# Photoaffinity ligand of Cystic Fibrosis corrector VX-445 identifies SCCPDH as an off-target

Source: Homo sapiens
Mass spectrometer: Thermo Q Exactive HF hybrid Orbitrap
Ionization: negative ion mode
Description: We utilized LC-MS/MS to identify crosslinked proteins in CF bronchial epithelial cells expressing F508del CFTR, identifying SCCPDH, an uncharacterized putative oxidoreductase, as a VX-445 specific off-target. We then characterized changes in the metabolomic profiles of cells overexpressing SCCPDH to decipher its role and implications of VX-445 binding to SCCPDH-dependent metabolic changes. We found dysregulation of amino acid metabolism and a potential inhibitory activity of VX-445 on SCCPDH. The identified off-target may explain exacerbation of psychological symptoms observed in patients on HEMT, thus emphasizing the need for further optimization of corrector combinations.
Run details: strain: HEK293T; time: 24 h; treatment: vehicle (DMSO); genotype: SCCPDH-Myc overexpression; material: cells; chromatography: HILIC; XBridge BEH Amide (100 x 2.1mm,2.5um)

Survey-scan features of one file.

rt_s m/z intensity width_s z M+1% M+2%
319 565.853 4.0e4 2 1 11 34
319 649.815 3.0e4 2 - - -
319 700.716 2.9e4 3 - - -
320 868.641 2.3e4 2 - - -
320 784.678 2.2e4 3 - - -
320 835.645 2.4e4 3 1 55 33
323 760.172 4.9e4 7 - - -
323 930.094 3.0e4 1 2 83 -
323 843.135 4.8e4 5 - - -
323 383.845 3.9e4 5 - - -
324 384.840 7.3e4 5 - - -
324 801.153 5.3e4 4 - - -
324 675.708 4.1e4 6 - - -
324 885.115 3.8e4 7 - - -
324 927.594 1.7e5 7 1 72 35
324 926.594 1.1e5 7 - - -
324 971.573 8.8e4 7 1 70 -
324 928.095 5.1e4 7 1 76 -
324 1013.056 4.0e4 4 1 49 -
324 761.171 3.8e4 3 2 128 -
324 1011.057 2.8e4 5 - - -
324 760.669 1.1e5 7 1 45 -
324 1010.556 7.7e4 7 - - -
324 720.686 7.4e4 7 1 20 16
324 468.801 7.2e4 5 - - -
324 118.930 2.1e4 5 - - -
324 843.632 2.1e5 8 1 72 34
324 968.575 2.0e5 7 1 76 109
324 888.610 8.5e4 8 1 22 -
324 636.724 8.0e4 5 - - -
324 718.191 3.3e4 6 1 73 -
324 969.077 3.2e4 7 - - -
324 1014.552 3.0e4 4 - - -
325 842.633 1.7e5 8 - - -
325 1011.555 1.0e5 7 - - -
325 844.134 5.4e4 8 - - -
325 719.690 5.1e4 7 - - -
325 759.670 1.9e5 7 - - -
325 214.918 1.4e5 5 - - -
325 758.671 1.4e5 8 - - -
325 297.885 1.2e5 5 - - -
325 552.762 8.6e4 5 1 11 -
325 802.153 5.6e4 7 1 71 30
325 970.076 4.9e4 5 1 91 51
325 886.115 6.0e4 7 1 81 41
325 759.173 3.5e4 5 - - -
325 717.192 2.4e4 6 - - -
325 805.651 2.3e4 4 - - -
326 1012.554 9.6e4 7 1 64 -
326 927.096 4.3e4 4 - - -
326 1012.056 4.3e4 6 - - -
326 676.708 2.3e4 7 - - -
326 845.133 4.5e4 6 1 50 -
326 674.709 3.6e4 7 - - -
326 128.932 3.1e4 6 - - -
328 128.956 4.3e4 2 - - -
328 919.607 2.7e4 4 - - -
328 876.627 2.5e4 2 - - -
328 961.587 2.1e4 4 - - -
328 877.626 3.0e4 2 1 82 -
329 793.665 2.7e4 4 1 65 24
329 834.646 2.3e4 3 - - -
329 920.606 2.2e4 6 - - -
329 835.645 2.4e4 4 1 72 -
329 811.193 2.2e4 2 1 57 -
330 232.005 9.0e4 5 - - -
330 784.678 3.1e4 4 1 28 69
330 399.928 2.5e4 5 - - -
330 616.754 4.1e4 5 - - -
330 700.716 3.3e4 4 - - -
330 483.889 2.6e4 4 - - -
330 534.790 2.1e4 5 - - -
331 289.102 6.9e4 4 1 18 -
331 532.792 5.6e4 5 - - -
331 333.091 2.9e4 4 - - -
332 280.908 6.1e4 6 - - -
332 364.869 7.6e4 5 - - -
332 448.831 5.6e4 6 - - -
332 216.031 3.2e4 5 - - -
332 196.946 3.1e4 6 - - -
332 516.818 2.3e4 4 - - -
332 152.986 2.6e4 5 - - -
333 134.046 7.3e4 141 - - -
334 432.857 2.3e4 4 - - -
334 167.020 7.1e4 4 - - -
334 264.934 2.9e4 3 - - -
334 348.896 2.7e4 4 - - -
334 157.011 2.5e4 4 - - -
334 174.955 2.6e4 7 - - -
335 179.056 1.4e5 6 1 6 -
335 71.014 2.5e4 6 - - -
335 136.862 2.3e4 4 - - -
335 269.088 6.2e4 2 - - -
335 208.072 2.4e4 9 - - -
336 299.121 2.5e4 3 - - -
336 128.034 5.7e4 7 - - -
337 187.072 1.5e5 4 1 9 -
337 105.019 6.0e4 3 - - -
337 469.283 2.5e4 3 - - -
337 725.646 2.4e4 3 - - -
337 385.322 8.2e4 3 1 16 -
337 555.483 8.0e4 3 1 20 -
337 146.081 4.1e4 4 - - -
337 623.472 2.1e4 4 - - -
337 132.029 1.9e5 2 - - -
337 206.103 1.2e5 4 1 10 -
337 203.067 8.1e4 4 - - -
337 173.056 5.8e4 4 - - -
337 473.245 5.5e4 4 1 18 -
337 187.108 4.1e4 4 - - -
338 175.035 2.2e5 4 1 7 -
338 216.163 2.0e5 4 1 11 -
338 106.040 1.8e5 1 - - -
338 275.088 6.6e4 4 1 13 -
338 101.024 3.9e4 5 - - -
338 88.040 3.0e4 4 - - -
338 173.008 5.6e4 3 - - -
338 243.062 5.0e4 3 - - -
338 197.149 3.5e4 4 - - -
338 285.073 1.6e5 4 1 12 -
338 92.996 7.3e4 24 - - -
339 138.970 5.2e4 3 - - -
339 133.013 2.2e4 4 - - -
339 154.965 5.3e4 3 - - -
339 220.987 4.1e4 4 - - -
339 147.029 4.1e4 6 - - -
339 378.098 3.4e4 4 - - -
339 94.981 3.0e4 3 - - -
339 191.019 2.9e4 4 - - -
339 176.997 2.7e4 25 - - -
339 110.024 2.3e4 4 - - -
339 302.099 1.5e5 4 1 14 -
339 235.003 3.9e4 5 - - -
339 217.012 3.4e4 4 - - -
339 96.960 2.9e4 4 - - -
339 490.224 7.6e4 3 - - -
339 283.147 2.8e4 6 - - -
339 305.023 2.2e4 26 - - -
340 96.969 6.4e4 21 - - -
340 185.006 5.3e4 4 - - -
340 136.862 2.3e4 2 - - -
340 100.933 4.0e4 3 - - -
340 240.051 3.9e4 3 - - -
340 187.941 3.3e4 4 - - -
340 202.997 1.6e5 3 1 6 -
340 231.931 1.1e5 5 - - -
340 82.954 3.7e4 3 - - -
340 226.994 2.9e4 29 - - -
340 267.010 2.3e4 5 - - -
340 512.206 2.3e4 3 - - -
340 356.999 2.2e4 79 - - -
340 106.041 8.5e4 2 - - -
340 304.079 2.5e4 5 - - -
341 116.928 6.4e4 19 - - -
341 355.020 2.6e4 31 - - -
341 194.988 2.2e4 27 - - -
341 188.981 8.6e4 3 - - -
341 144.991 3.5e4 26 - - -
341 325.065 2.9e4 6 - - -
341 78.959 2.5e4 21 - - -
341 256.059 2.2e4 5 - - -
341 342.044 9.4e4 5 1 14 -
341 152.996 2.6e4 26 - - -
341 130.992 2.7e4 27 - - -
342 358.018 2.9e4 6 - - -
342 410.032 2.2e4 5 - - -
342 136.862 4.2e4 14 - - -
343 134.864 7.6e4 15 - - -
343 132.867 1.5e5 17 - - -
343 134.865 4.5e4 18 - - -
345 215.032 1.4e5 16 1 8 -
345 190.928 6.2e4 16 - - -
345 225.061 4.8e4 20 - - -
345 179.055 1.5e5 19 - - -
345 217.029 5.0e4 16 - - -
346 269.088 3.7e4 14 - - -
346 146.938 3.7e4 18 - - -
346 71.014 2.5e4 19 - - -
346 158.978 2.3e4 15 - - -
347 289.102 2.6e4 6 - - -
349 242.052 2.3e4 16 - - -
350 102.957 3.0e4 16 - - -
351 270.052 2.8e4 9 - - -
352 174.955 4.4e4 16 - - -
352 291.007 3.7e4 30 - - -
353 273.017 2.4e4 27 - - -
353 401.005 2.2e4 34 - - -
354 323.013 3.2e4 29 - - -
355 264.028 3.0e4 5 - - -
355 276.991 2.2e4 30 - - -
355 357.089 4.3e4 8 - - -
355 94.995 3.7e4 28 - - -
355 399.096 3.5e4 3 1 19 -
355 238.025 3.1e4 5 - - -
355 146.987 2.2e4 26 - - -
356 384.126 3.8e4 4 - - -
356 300.025 2.3e4 5 - - -
356 146.965 4.7e4 11 - - -
356 259.001 3.4e4 29 - - -
356 170.987 3.4e4 26 - - -
